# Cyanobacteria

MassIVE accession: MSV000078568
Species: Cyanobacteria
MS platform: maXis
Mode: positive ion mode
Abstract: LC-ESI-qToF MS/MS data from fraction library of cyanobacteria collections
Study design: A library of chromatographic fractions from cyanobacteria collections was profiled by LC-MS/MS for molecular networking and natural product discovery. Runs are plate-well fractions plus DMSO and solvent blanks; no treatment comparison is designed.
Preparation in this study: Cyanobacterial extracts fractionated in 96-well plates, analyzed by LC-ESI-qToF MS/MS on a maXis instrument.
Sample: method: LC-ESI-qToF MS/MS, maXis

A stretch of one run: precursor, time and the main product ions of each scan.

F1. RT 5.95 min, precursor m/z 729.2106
727.2636 = 999, 437.2502 = 216, 669.2832 = 203, 667.2674 = 158, 215.0850 = 150, 665.2574 = 147, 687.3055 = 137, 668.2695 = 114,
668.3184 = 92, 637.2469 = 89, 467.2666 = 86, 575.9632 = 86, 685.2939 = 82, 325.1698 = 81, 438.2632 = 78, 493.1667 = 78,
487.2651 = 73, 494.3049 = 72

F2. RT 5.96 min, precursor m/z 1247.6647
635.3740 = 999, 636.3794 = 357, 637.3785 = 128

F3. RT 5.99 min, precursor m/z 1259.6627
635.3792 = 999, 647.3727 = 744, 636.3799 = 420, 648.3787 = 254, 649.3916 = 196, 637.3686 = 107, 625.3990 = 99, 550.5910 = 73,
613.3704 = 71, 606.3828 = 70, 633.3666 = 70, 652.3403 = 70, 903.2232 = 68, 972.4476 = 66, 368.0555 = 65, 545.0163 = 63,
1177.2722 = 63, 563.0760 = 61

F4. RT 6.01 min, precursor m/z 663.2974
484.2231 = 999, 461.7091 = 903, 661.7216 = 886, 112.9582 = 870, 629.3329 = 838, 462.2609 = 822, 517.2755 = 789, 164.1143 = 773,
161.1302 = 757, 244.0042 = 757, 363.0574 = 757, 158.9629 = 741, 405.8806 = 741, 463.1255 = 725, 120.0819 = 709, 225.1495 = 709,
551.3350 = 693, 637.1643 = 693

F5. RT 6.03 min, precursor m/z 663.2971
101.0633 = 999, 157.0795 = 999, 572.3799 = 999, 648.4167 = 964, 604.2454 = 945, 329.2058 = 910, 347.0934 = 892, 295.1648 = 874,
226.9555 = 821, 564.2944 = 821, 449.2163 = 803, 652.1239 = 803, 106.0667 = 785, 145.0972 = 785, 528.1819 = 785, 340.0121 = 767,
331.2452 = 749, 247.0943 = 731

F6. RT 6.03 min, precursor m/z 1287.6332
663.3531 = 999, 664.3550 = 434, 665.3554 = 175, 666.3556 = 57

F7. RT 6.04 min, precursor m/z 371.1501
332.6754 = 999, 332.1767 = 660, 341.1809 = 516, 354.3377 = 464, 337.3077 = 389, 341.6797 = 382, 342.1835 = 273, 350.1806 = 228,
355.3338 = 198, 189.1658 = 175, 333.6848 = 162, 337.2110 = 155, 197.0553 = 137, 145.1044 = 125, 333.1785 = 116, 239.1119 = 102,
352.1347 = 102, 234.1077 = 100

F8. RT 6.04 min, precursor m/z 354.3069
332.1759 = 999, 341.1796 = 978, 332.6769 = 466, 341.6837 = 327, 333.1680 = 225, 319.1697 = 180, 337.1798 = 129, 237.0866 = 124,
320.2572 = 112, 350.1825 = 112, 255.1061 = 109, 206.0510 = 107, 333.7487 = 105, 263.1263 = 93, 334.1788 = 93, 240.0667 = 91,
143.0456 = 89, 138.0425 = 85

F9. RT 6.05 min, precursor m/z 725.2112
723.2732 = 999, 626.2015 = 206, 624.2101 = 108, 523.2574 = 89, 507.2591 = 84, 509.1371 = 75, 511.1385 = 74, 366.0646 = 60,
194.0793 = 58, 627.2026 = 55, 625.2041 = 51, 424.1863 = 51, 134.0938 = 46, 369.0617 = 43, 327.1353 = 41, 398.2007 = 40

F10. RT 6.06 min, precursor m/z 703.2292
701.2905 = 999, 134.0979 = 422, 197.1317 = 378, 514.2092 = 332, 169.1339 = 239, 300.0788 = 193, 513.2214 = 186, 215.1406 = 155,
135.1021 = 150, 298.0816 = 132, 415.1564 = 131, 440.1478 = 124, 512.2104 = 106, 299.0983 = 96, 199.1391 = 95, 344.0883 = 93,
126.0541 = 90, 495.2145 = 90

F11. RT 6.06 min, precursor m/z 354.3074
332.1750 = 999, 341.1827 = 682, 341.6778 = 361, 332.6772 = 302, 320.2548 = 122, 313.1811 = 120, 277.1191 = 93, 337.1871 = 93,
282.1541 = 91, 294.1710 = 89, 260.1247 = 88, 156.0364 = 86, 297.2849 = 86, 321.2566 = 86, 335.1779 = 83, 342.0959 = 83,
140.0722 = 81, 263.2426 = 81

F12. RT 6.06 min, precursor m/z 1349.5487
647.3773 = 999, 648.3817 = 501, 725.2716 = 499, 723.2730 = 370, 724.2742 = 220, 726.2786 = 170, 649.3838 = 102, 727.2811 = 82,
650.3864 = 60, 356.2129 = 44, 616.1851 = 44, 542.2116 = 41, 1306.0437 = 41

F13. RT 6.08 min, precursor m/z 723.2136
624.2035 = 999, 626.2022 = 929, 523.2531 = 547, 509.1415 = 500, 627.2040 = 357, 511.1366 = 308, 703.2892 = 293, 524.2512 = 262,
625.2122 = 221, 134.0968 = 210, 398.2059 = 186, 508.2616 = 183, 424.1843 = 170, 408.1889 = 158, 467.1475 = 145, 529.1451 = 135,
527.1525 = 127, 299.1370 = 122

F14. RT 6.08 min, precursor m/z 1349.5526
647.3775 = 999, 723.2737 = 455, 725.2701 = 428, 648.3795 = 417, 726.2731 = 266, 727.2699 = 192, 724.2744 = 191, 649.3856 = 186,
226.9536 = 82, 650.3876 = 63, 599.1445 = 62, 725.3821 = 62, 723.3873 = 59, 265.8963 = 57, 529.6036 = 54, 212.0389 = 53,
445.2227 = 53, 526.3391 = 51

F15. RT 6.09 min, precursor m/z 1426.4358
723.2703 = 999, 725.2698 = 883, 724.2769 = 582, 726.2719 = 360, 727.2807 = 103, 724.7913 = 48, 1023.9467 = 45, 716.1444 = 44,
720.3133 = 43, 523.2708 = 42, 1339.2069 = 41, 483.3523 = 40, 1008.6212 = 40

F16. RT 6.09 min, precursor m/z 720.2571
624.2045 = 999, 507.2577 = 523, 509.1391 = 386, 523.2546 = 367, 625.2045 = 317, 626.2031 = 304, 703.2865 = 270, 701.2943 = 257,
134.0981 = 226, 398.2030 = 199, 510.1491 = 188, 366.0698 = 160, 408.1908 = 154, 511.1324 = 153, 527.1512 = 153, 424.1849 = 151,
524.2567 = 145, 704.2934 = 139

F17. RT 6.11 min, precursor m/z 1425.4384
725.2692 = 999, 723.2717 = 806, 726.2752 = 506, 724.2740 = 460, 727.2750 = 95, 226.9547 = 62, 728.2648 = 53, 701.3207 = 50,
159.0054 = 49, 1385.8219 = 42, 723.5256 = 41, 725.5020 = 41, 729.2747 = 41, 728.8664 = 40

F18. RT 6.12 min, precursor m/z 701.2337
298.0797 = 999, 169.1376 = 943, 134.0976 = 720, 358.2094 = 534, 197.1252 = 515, 199.0116 = 478, 216.1440 = 465, 514.2078 = 453,
430.9173 = 434, 135.0985 = 428, 441.1510 = 410, 512.2100 = 410, 540.1945 = 410, 299.0846 = 397, 376.9044 = 385, 663.0121 = 385,
300.0771 = 379, 155.1228 = 354

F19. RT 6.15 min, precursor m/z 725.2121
723.2728 = 999, 624.2056 = 99, 507.2521 = 84, 523.2474 = 71, 626.2075 = 52, 511.1283 = 47, 366.0690 = 40

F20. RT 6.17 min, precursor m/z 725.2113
723.2750 = 999, 226.9591 = 95, 624.2018 = 90, 626.1907 = 81, 723.1985 = 80, 511.1266 = 74, 507.2479 = 71, 307.2573 = 70,
614.8058 = 70, 368.0558 = 69, 524.2519 = 67, 362.9242 = 65, 399.2168 = 64, 723.4318 = 64, 693.4904 = 62, 467.2705 = 61,
615.7436 = 61, 723.3575 = 60

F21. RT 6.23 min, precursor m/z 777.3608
773.4847 = 999, 364.9358 = 541, 775.4789 = 530, 558.3078 = 520, 640.6030 = 489, 699.0713 = 489, 775.6526 = 489, 217.0894 = 468,
427.2355 = 468, 111.0416 = 458, 662.8107 = 458, 147.1074 = 447, 423.2758 = 447, 636.3745 = 447, 671.7492 = 447, 160.0733 = 437,
456.3238 = 437, 496.1562 = 437

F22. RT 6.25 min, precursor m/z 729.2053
727.2650 = 999, 727.4559 = 923, 725.2729 = 156, 668.2687 = 91, 437.2478 = 89, 465.2408 = 87, 637.2634 = 87, 215.0881 = 85,
635.2642 = 77, 665.2604 = 76, 667.2629 = 72, 683.2775 = 70, 685.2852 = 68, 726.2718 = 60, 686.2949 = 58, 483.2615 = 56,
455.2643 = 52, 726.4575 = 46

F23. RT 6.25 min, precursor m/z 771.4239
363.2160 = 999, 356.9369 = 891, 132.9857 = 830, 276.0890 = 799, 197.9440 = 753, 567.8743 = 737, 675.2559 = 737, 554.3141 = 722,
398.8789 = 707, 692.7516 = 692, 445.1462 = 676, 534.2467 = 661, 682.2700 = 661, 749.2371 = 661, 226.9510 = 645, 424.2222 = 645,
588.2297 = 645, 651.4821 = 645

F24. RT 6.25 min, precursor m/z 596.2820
363.1845 = 999, 107.0832 = 363, 383.1905 = 354, 568.3486 = 314, 483.4213 = 309, 593.3769 = 296, 187.1084 = 252, 263.1361 = 252,
352.1748 = 243, 527.8958 = 243, 149.1029 = 234, 411.7053 = 234, 451.1572 = 234, 483.1019 = 230, 237.1369 = 221, 197.1442 = 217,
273.0885 = 212, 309.0491 = 212

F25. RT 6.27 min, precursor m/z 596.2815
363.1881 = 999, 263.1347 = 417, 364.1899 = 372, 383.1917 = 356, 484.2438 = 286, 401.2046 = 256, 196.1347 = 203, 284.1238 = 179,
593.1580 = 170, 384.1925 = 156, 575.3626 = 156, 581.4930 = 154, 478.7603 = 149, 479.0215 = 140, 372.1133 = 137, 236.1242 = 130,
385.1920 = 130, 575.4772 = 128

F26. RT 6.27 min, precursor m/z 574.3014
186.1484 = 999, 196.1332 = 962, 214.1447 = 912, 447.2802 = 693, 187.1534 = 383, 197.1356 = 306, 270.1722 = 276, 168.1405 = 236,
448.2861 = 226, 347.2372 = 203, 418.8502 = 196, 170.9283 = 173, 179.1492 = 173, 200.1346 = 170, 371.1622 = 166, 167.0226 = 163,
182.1231 = 163, 558.4541 = 157

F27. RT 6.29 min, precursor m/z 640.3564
625.3860 = 999, 626.4084 = 454, 596.3145 = 409, 637.3726 = 392, 229.1046 = 318, 307.1701 = 312, 313.0781 = 301, 161.0265 = 278,
328.0724 = 278, 240.1926 = 272, 385.1809 = 261, 215.1297 = 256, 295.2051 = 256, 359.2792 = 256, 607.3882 = 256, 84.0037 = 250,
349.2906 = 250, 361.1939 = 250

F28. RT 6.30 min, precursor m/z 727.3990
725.2710 = 999, 596.3278 = 289, 437.2484 = 275, 207.1416 = 194, 724.2737 = 194, 226.9545 = 152, 95.0891 = 150, 418.7488 = 146,
680.2988 = 135, 665.2617 = 131, 667.2607 = 129, 723.2678 = 129, 512.1335 = 125, 722.9747 = 120, 680.6918 = 118, 686.2729 = 118,
381.0995 = 114, 718.8076 = 114

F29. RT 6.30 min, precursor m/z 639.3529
625.3909 = 999, 636.3801 = 973, 537.3128 = 808, 596.3391 = 799, 215.1391 = 756, 315.1626 = 521, 597.3270 = 495, 436.2828 = 469,
564.1967 = 469, 134.0988 = 460, 147.1150 = 452, 174.1301 = 452, 392.1955 = 443, 196.1344 = 434, 601.2842 = 417, 485.9979 = 391,
78.0423 = 382, 402.2087 = 382

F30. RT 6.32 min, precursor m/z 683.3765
335.1215 = 999, 596.3348 = 811, 165.1306 = 752, 273.1712 = 613, 288.9182 = 554, 379.6525 = 534, 162.0207 = 514, 153.0580 = 504,
494.7760 = 504, 329.1733 = 485, 344.2374 = 485, 469.7007 = 485, 206.0779 = 475, 489.4657 = 475, 186.0760 = 465, 501.0052 = 465,
508.2689 = 465, 363.8544 = 455

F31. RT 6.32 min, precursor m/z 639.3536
636.3879 = 999, 553.3162 = 934, 635.3749 = 738, 637.4024 = 716, 142.0692 = 695, 159.1186 = 629, 334.0978 = 629, 203.0923 = 597,
565.2283 = 554, 223.1270 = 543, 167.0950 = 510, 493.1573 = 500, 541.7064 = 500, 202.0841 = 488, 238.1744 = 488, 249.1474 = 488,
294.1572 = 488, 596.3325 = 488

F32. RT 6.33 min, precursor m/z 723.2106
626.2079 = 999, 226.9587 = 912, 149.0960 = 630, 367.1694 = 619, 495.2320 = 608, 624.2050 = 608, 366.0691 = 565, 425.1173 = 554,
572.7894 = 543, 117.0724 = 532, 225.0631 = 510, 253.0160 = 500, 522.8483 = 489, 607.3602 = 489, 194.0973 = 478, 214.9931 = 478,
383.2044 = 478, 395.2955 = 478

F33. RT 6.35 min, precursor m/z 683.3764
227.2328 = 999, 233.0951 = 999, 655.1922 = 999, 620.8121 = 980, 225.9149 = 959, 270.1446 = 940, 414.3029 = 940, 607.3804 = 940,
166.0833 = 920, 144.0399 = 901, 465.7592 = 882, 652.9175 = 882, 288.1445 = 862, 681.2731 = 842, 164.1146 = 823, 195.1023 = 823,
441.2269 = 823, 383.1987 = 803

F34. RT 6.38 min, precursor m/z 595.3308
317.1106 = 999, 509.2623 = 808, 483.2605 = 617, 214.1273 = 463, 552.5693 = 463, 174.1119 = 441, 380.1913 = 426, 176.1104 = 412,
515.1825 = 412, 277.1585 = 397, 438.3387 = 397, 260.1618 = 390, 364.1997 = 390, 387.2620 = 390, 319.2419 = 382, 320.2585 = 382,
489.2366 = 367, 173.1548 = 360

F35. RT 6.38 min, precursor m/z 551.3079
480.2600 = 999, 273.1465 = 752, 199.0995 = 703, 470.9865 = 691, 217.0665 = 617, 222.1009 = 617, 239.0811 = 617, 217.1075 = 580,
351.0898 = 580, 507.1477 = 580, 173.0973 = 567, 303.1455 = 530, 264.0307 = 518, 350.1397 = 518, 486.8736 = 518, 499.2606 = 518,
277.1188 = 506, 513.2422 = 506

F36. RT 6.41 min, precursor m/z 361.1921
185.0808 = 999, 129.0173 = 436, 259.1531 = 314, 186.0827 = 161, 301.1373 = 112, 139.0032 = 106, 111.0068 = 76, 157.0129 = 76,
260.1582 = 74, 339.6706 = 71, 261.1607 = 68, 130.0249 = 64, 220.9415 = 59, 185.1166 = 54, 340.1732 = 53, 214.9811 = 52,
275.2073 = 52, 127.1137 = 51

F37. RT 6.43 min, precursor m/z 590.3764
329.2091 = 999, 388.9592 = 966, 454.2995 = 950, 205.0877 = 901, 319.1813 = 884, 575.4063 = 868, 301.1381 = 852, 379.1288 = 852,
479.2879 = 852, 222.1499 = 835, 291.2326 = 835, 468.3213 = 835, 111.0440 = 770, 360.2081 = 770, 373.1319 = 770, 312.2024 = 753,
398.7961 = 753, 421.1507 = 737

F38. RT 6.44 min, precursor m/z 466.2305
463.3025 = 999, 464.3028 = 697, 262.9239 = 394, 463.3568 = 285, 121.1067 = 242, 279.9647 = 229, 345.1939 = 229, 268.1332 = 225,
168.9649 = 221, 226.9535 = 221, 423.2031 = 216, 292.9875 = 212, 387.7044 = 203, 419.7145 = 203, 292.2352 = 199, 330.9082 = 199,
334.1739 = 199, 399.2572 = 199

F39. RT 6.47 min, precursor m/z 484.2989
482.2448 = 999, 418.9611 = 983, 273.0464 = 950, 360.2084 = 935, 365.1726 = 886, 482.2027 = 886, 265.1766 = 870, 365.1422 = 822,
162.9490 = 773, 249.0217 = 757, 405.2518 = 757, 183.1157 = 725, 409.8674 = 725, 258.1918 = 709, 361.7736 = 709, 433.9755 = 709,
453.9310 = 709, 419.1729 = 693

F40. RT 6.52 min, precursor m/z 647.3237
433.2404 = 999, 548.3079 = 965, 290.1742 = 463, 549.3088 = 448, 434.2453 = 409, 326.7480 = 302, 121.0980 = 297, 506.1265 = 278,
321.2038 = 253, 377.1131 = 249, 500.1679 = 249, 154.0911 = 239, 356.1899 = 239, 548.3862 = 239, 292.1601 = 234, 423.1541 = 234,
514.9792 = 234, 111.0817 = 229

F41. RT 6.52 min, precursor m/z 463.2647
337.1561 = 999, 215.0892 = 663, 173.0789 = 537, 122.9554 = 495, 383.2002 = 470, 173.1339 = 437, 199.1036 = 437, 282.1397 = 428,
344.1818 = 428, 200.9512 = 411, 243.9856 = 395, 338.1579 = 378, 336.0937 = 369, 377.1922 = 369, 212.1258 = 353, 461.2262 = 353,
169.0141 = 344, 159.1210 = 336

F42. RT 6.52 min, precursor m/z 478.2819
434.2538 = 999, 432.1340 = 703, 430.1479 = 427, 435.2570 = 301, 251.9630 = 286, 329.1964 = 286, 407.2568 = 276, 433.1987 = 271,
123.1209 = 261, 287.1417 = 256, 475.3125 = 256, 431.1378 = 251, 189.1530 = 246, 182.1234 = 236, 433.1379 = 231, 437.2312 = 231,
472.0363 = 231, 311.9072 = 226

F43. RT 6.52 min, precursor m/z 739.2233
737.2883 = 999, 737.5041 = 219, 299.1400 = 171, 626.2037 = 151, 624.1998 = 132, 527.1440 = 130, 537.2675 = 127, 529.1594 = 122,
511.1461 = 114, 625.2097 = 112, 366.0665 = 110, 509.1415 = 107, 623.9435 = 99, 351.3396 = 92, 489.1573 = 90, 512.1338 = 87,
450.1148 = 85, 134.0966 = 84

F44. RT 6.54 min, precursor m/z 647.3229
433.2456 = 999, 548.3051 = 738, 451.2404 = 589, 424.1868 = 470, 222.1859 = 410, 290.1677 = 395, 296.1743 = 388, 549.3196 = 388,
171.0860 = 380, 201.1660 = 373, 587.9567 = 358, 292.1711 = 350, 458.0529 = 350, 633.7894 = 350, 279.9951 = 343, 507.2542 = 343,
524.2651 = 343, 255.1063 = 335

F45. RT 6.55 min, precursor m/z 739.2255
737.2867 = 999, 737.4966 = 146, 521.2697 = 143, 624.2060 = 131, 226.9479 = 120, 408.1957 = 98, 737.3673 = 95, 426.1973 = 94,
414.0598 = 91, 626.2003 = 91, 509.1371 = 87, 627.2177 = 87, 672.0355 = 77, 537.2611 = 75, 737.0618 = 75, 409.1933 = 73,
288.9489 = 70, 625.2142 = 69

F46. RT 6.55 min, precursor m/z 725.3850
612.3627 = 999, 234.1078 = 395, 723.2681 = 371, 274.1393 = 366, 626.2072 = 290, 380.0987 = 286, 613.3579 = 286, 267.1213 = 281,
722.6124 = 262, 506.3241 = 252, 362.0729 = 247, 272.1694 = 243, 165.0770 = 233, 556.2948 = 233, 371.1633 = 228, 423.1833 = 228,
579.2512 = 228, 345.1612 = 219

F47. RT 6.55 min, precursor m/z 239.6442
218.1332 = 999, 225.1454 = 802, 162.9705 = 559, 182.0914 = 503, 217.0931 = 433, 145.0997 = 378, 202.0814 = 378, 165.1013 = 362,
203.1155 = 362, 226.1452 = 362, 218.0735 = 338, 218.9735 = 330, 238.1101 = 330, 204.1226 = 322, 237.2264 = 322, 197.0247 = 307,
227.0828 = 307, 151.0877 = 299

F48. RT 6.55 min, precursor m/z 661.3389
548.3132 = 999, 547.3193 = 813, 433.2485 = 803, 434.2486 = 715, 521.2802 = 636, 266.1205 = 529, 523.2810 = 500, 555.3566 = 500,
248.0463 = 490, 540.6421 = 490, 202.0871 = 470, 301.1087 = 470, 333.0695 = 460, 628.3309 = 450, 586.3318 = 440, 508.6730 = 431,
189.1313 = 421, 424.1909 = 421

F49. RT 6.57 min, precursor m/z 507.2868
504.2810 = 999, 505.2873 = 387, 254.9314 = 252, 421.2410 = 213, 352.3326 = 198, 361.1873 = 190, 390.7393 = 190, 505.5361 = 186,
155.0718 = 170, 265.1151 = 170, 300.2598 = 170, 144.0421 = 159, 177.1154 = 159, 353.0651 = 159, 261.1739 = 155, 379.8735 = 155,
155.1403 = 147, 371.1018 = 147

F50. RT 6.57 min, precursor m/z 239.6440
218.1318 = 999, 225.1436 = 512, 162.9695 = 467, 224.1286 = 427, 173.1366 = 356, 203.1179 = 336, 227.1306 = 306, 157.0870 = 286,
143.0744 = 281, 165.1054 = 271, 199.1109 = 256, 151.1097 = 251, 238.0885 = 251, 215.9102 = 246, 219.1295 = 246, 237.1499 = 236,
229.0329 = 226, 147.0066 = 221

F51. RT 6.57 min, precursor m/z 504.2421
219.1177 = 999, 247.2017 = 944, 288.9183 = 925, 405.0996 = 925, 476.0094 = 925, 352.2094 = 906, 381.2010 = 906, 405.1597 = 870,
228.9937 = 851, 159.0830 = 833, 308.7457 = 833, 292.2491 = 814, 464.1671 = 814, 489.3909 = 814, 501.3304 = 795, 155.0660 = 759,
348.0431 = 759, 359.0802 = 759

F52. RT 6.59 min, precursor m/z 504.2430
134.1059 = 999, 133.9861 = 922, 399.8741 = 922, 436.6575 = 861, 365.0739 = 846, 381.2173 = 830, 456.2148 = 799, 416.1190 = 738,
501.1790 = 738, 424.8425 = 723, 251.8147 = 692, 321.1220 = 692, 425.8397 = 692, 435.1080 = 692, 501.1077 = 692, 311.0576 = 676,
110.1046 = 661, 388.8301 = 661

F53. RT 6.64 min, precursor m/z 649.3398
647.3757 = 999, 550.3228 = 711, 551.3276 = 326, 523.2431 = 188, 453.2732 = 181, 548.3058 = 175, 292.1841 = 156, 433.2466 = 149,
226.9557 = 138, 134.0971 = 133, 549.3193 = 131, 237.1181 = 129, 299.1364 = 128, 368.1915 = 124, 646.6012 = 119, 398.2024 = 117,
202.0838 = 115, 212.0706 = 113

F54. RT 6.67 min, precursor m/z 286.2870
284.2919 = 999, 156.9970 = 771, 284.3275 = 759, 161.1301 = 746, 221.0272 = 658, 219.9930 = 620, 220.0196 = 582, 220.9237 = 506,
142.0760 = 480

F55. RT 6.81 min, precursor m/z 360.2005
286.3122 = 999, 163.1188 = 648, 121.0627 = 553, 292.0836 = 553, 358.3715 = 553, 267.1333 = 531, 336.2315 = 531, 229.1104 = 510,
190.8943 = 500, 319.1451 = 500, 358.2915 = 468, 358.1667 = 457, 158.9575 = 446, 318.2961 = 436, 358.2152 = 436, 186.0863 = 425,
226.9532 = 425, 259.1672 = 425

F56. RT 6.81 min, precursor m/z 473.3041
325.8846 = 999, 358.1747 = 931, 452.3752 = 931, 171.1181 = 914, 344.2363 = 880, 362.1738 = 880, 242.9201 = 863, 241.0721 = 830,
247.1280 = 813, 134.0986 = 762, 359.8072 = 762, 175.0869 = 745, 360.2140 = 745, 314.8901 = 711, 459.3212 = 711, 455.3039 = 694,
434.2769 = 677, 291.1642 = 660

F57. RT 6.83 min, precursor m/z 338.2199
202.1222 = 999, 121.1043 = 504, 214.1212 = 490, 105.0696 = 431, 336.1976 = 320, 175.1290 = 301, 224.9103 = 247, 313.9587 = 247,
105.0891 = 242, 128.0619 = 242, 285.2627 = 242, 129.0162 = 238, 152.1113 = 238, 160.1187 = 238, 217.1671 = 238, 308.2276 = 238,
295.2562 = 233, 215.0333 = 223

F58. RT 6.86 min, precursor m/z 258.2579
132.9996 = 999, 256.1588 = 967, 179.9609 = 902, 213.1150 = 902, 220.1114 = 870, 247.1378 = 789, 131.1086 = 741, 188.0979 = 741,
113.0618 = 725, 119.0831 = 709, 219.0909 = 709, 219.1793 = 709, 197.9751 = 693, 215.9800 = 693, 99.1183 = 677, 196.9489 = 661,
213.0017 = 661, 256.1302 = 661

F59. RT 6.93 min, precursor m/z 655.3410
653.4210 = 999, 653.2303 = 396, 519.0093 = 383, 420.0236 = 370, 257.1339 = 363, 653.3738 = 363, 652.3979 = 357, 135.0797 = 344,
627.7155 = 344, 431.2387 = 337, 494.7259 = 331, 538.3848 = 331, 329.1796 = 318, 418.2271 = 311, 638.4696 = 311, 197.1246 = 305,
314.0504 = 305, 607.1036 = 305

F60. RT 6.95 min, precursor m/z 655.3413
653.4203 = 999, 429.7608 = 764, 477.3115 = 693, 540.3351 = 658, 464.7277 = 646, 373.2544 = 635, 646.2768 = 635, 611.3620 = 600,
119.0852 = 588, 514.4772 = 564, 639.6772 = 564, 652.3969 = 564, 136.0528 = 541, 297.2462 = 541, 346.3515 = 541, 641.4045 = 541,
174.1641 = 529, 501.0620 = 529

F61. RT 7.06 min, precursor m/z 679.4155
226.9501 = 999, 109.0981 = 486, 198.1064 = 460, 649.4543 = 460, 677.4273 = 460, 585.2173 = 451, 165.0918 = 442, 183.1044 = 442,
499.7442 = 433, 285.1115 = 415, 316.1909 = 415, 318.1542 = 415, 649.4869 = 415, 291.2287 = 389, 396.2207 = 389, 476.1904 = 380,
635.0653 = 380, 638.7764 = 380

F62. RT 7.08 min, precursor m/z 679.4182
677.4401 = 999, 404.9108 = 866, 606.6534 = 786, 226.9773 = 772, 464.5093 = 732, 649.4608 = 706, 654.6865 = 706, 324.0986 = 679,
652.7278 = 679, 661.2247 = 666, 661.4038 = 666, 485.3268 = 613, 235.0612 = 599, 549.1688 = 599, 636.7722 = 599, 661.9310 = 586,
676.4879 = 586, 389.1277 = 573

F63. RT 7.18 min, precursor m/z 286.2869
284.3305 = 999, 268.3053 = 155, 220.9392 = 151, 284.2959 = 141, 101.8528 = 101, 171.1183 = 93, 263.9365 = 91, 284.7154 = 89,
181.1657 = 84, 266.1588 = 84, 180.0666 = 83, 230.0483 = 77, 270.1797 = 77, 98.9796 = 76, 264.7032 = 76, 111.1172 = 74,
134.0572 = 74, 284.1013 = 72

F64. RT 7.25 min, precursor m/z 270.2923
171.0642 = 999, 128.1481 = 981, 170.9862 = 908, 203.1408 = 891, 165.1257 = 872, 248.8996 = 854, 172.0755 = 836, 107.0878 = 799,
151.0927 = 763, 154.9423 = 691, 184.0272 = 691, 185.0923 = 691, 249.9556 = 672, 193.1008 = 654, 251.1367 = 636, 158.9596 = 600

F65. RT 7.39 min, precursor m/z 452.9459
450.9867 = 999, 451.3039 = 226, 173.9997 = 219, 326.0663 = 213, 413.2678 = 203, 414.2715 = 197, 129.0758 = 187, 450.3109 = 187,
131.0959 = 177, 404.9768 = 177, 118.0751 = 161, 118.8862 = 155, 373.9989 = 151, 316.1575 = 148, 376.0180 = 148, 119.0945 = 145,
406.2392 = 145, 441.2113 = 145

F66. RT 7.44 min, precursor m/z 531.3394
301.1235 = 999, 332.2540 = 955, 434.4001 = 896, 262.2501 = 882, 363.2108 = 852, 184.9628 = 808, 466.8047 = 808, 392.8756 = 764,
529.3220 = 764, 233.0837 = 749, 291.2374 = 749, 431.0721 = 705, 159.0138 = 691, 483.7307 = 691, 348.1780 = 661, 529.8211 = 647,
135.0644 = 617, 255.1866 = 617

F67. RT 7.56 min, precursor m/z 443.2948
441.2533 = 999, 115.0384 = 865, 425.3891 = 865, 267.1347 = 835, 354.0049 = 805, 441.2191 = 760, 195.0025 = 745, 342.0560 = 745,
396.1949 = 730, 305.1834 = 656, 441.3721 = 656, 97.0984 = 641, 219.0504 = 641, 390.6930 = 641, 217.1228 = 611, 319.0544 = 611,
335.2889 = 596, 341.2285 = 596

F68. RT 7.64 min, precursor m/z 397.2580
319.2241 = 999, 394.2770 = 963, 349.7726 = 767, 264.1805 = 731, 207.1283 = 694, 331.9965 = 694, 153.0266 = 646, 273.1494 = 646,
357.2413 = 634, 282.1548 = 597, 225.0759 = 585, 371.6591 = 585, 150.0480 = 572, 366.2280 = 572, 204.9975 = 560, 292.1345 = 560,
229.7630 = 548, 379.7701 = 536

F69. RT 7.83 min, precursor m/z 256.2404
185.0363 = 999, 242.0701 = 817, 142.9679 = 802, 158.0896 = 787, 191.1517 = 772, 201.0936 = 711, 121.0988 = 697, 156.0720 = 681,
225.0435 = 666, 198.0213 = 651, 219.0954 = 636, 131.0868 = 620, 184.2062 = 620, 213.9190 = 605, 249.3027 = 605, 175.0042 = 591,
191.1765 = 591, 201.8619 = 560

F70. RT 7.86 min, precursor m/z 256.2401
231.0559 = 999, 241.1481 = 607, 177.7921 = 583, 175.1145 = 547, 239.1530 = 547, 152.0633 = 524, 170.9268 = 500, 196.0770 = 500,
216.9621 = 500, 221.2091 = 500, 95.1148 = 488, 102.0908 = 488, 134.9443 = 488, 159.1168 = 488, 167.1035 = 488, 243.1205 = 488,
63.9243 = 476, 103.9527 = 476

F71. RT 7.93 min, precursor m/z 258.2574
256.2644 = 999, 238.1507 = 572, 196.0768 = 531, 219.1391 = 531, 186.1256 = 520, 220.9426 = 500, 119.0837 = 489, 198.9516 = 489,
114.0674 = 468, 142.0602 = 458, 229.1361 = 447, 210.9315 = 437, 222.9970 = 437, 169.0277 = 427, 189.0984 = 427, 207.1684 = 427,
186.0876 = 416, 256.3034 = 406

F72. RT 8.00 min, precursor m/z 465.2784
398.2903 = 999, 281.1765 = 758, 369.1974 = 758, 135.0554 = 741, 235.1514 = 741, 397.3418 = 725, 113.0456 = 709, 383.1559 = 693,
317.1887 = 677, 212.1213 = 661, 226.1464 = 661, 428.2312 = 661, 149.0483 = 645, 347.9003 = 645, 430.8251 = 645, 445.1416 = 645,
225.2167 = 629, 226.9550 = 629

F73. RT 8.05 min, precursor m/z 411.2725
245.1322 = 999, 371.1624 = 948, 235.9759 = 863, 377.3238 = 847, 371.2839 = 830, 331.1057 = 796, 196.1301 = 762, 323.2166 = 745,
169.0487 = 728, 363.3100 = 728, 270.9247 = 711, 365.1461 = 711, 371.2379 = 694, 376.3146 = 694, 379.7359 = 694, 145.1028 = 677,
386.0513 = 661, 100.9359 = 643

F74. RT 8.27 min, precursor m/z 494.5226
350.8979 = 999, 399.8164 = 836, 247.2489 = 817, 356.2258 = 781, 241.0494 = 762, 473.3759 = 762, 226.9482 = 726, 367.6656 = 708,
169.1263 = 690, 386.8140 = 690, 242.2968 = 672, 288.9170 = 672, 324.8284 = 672
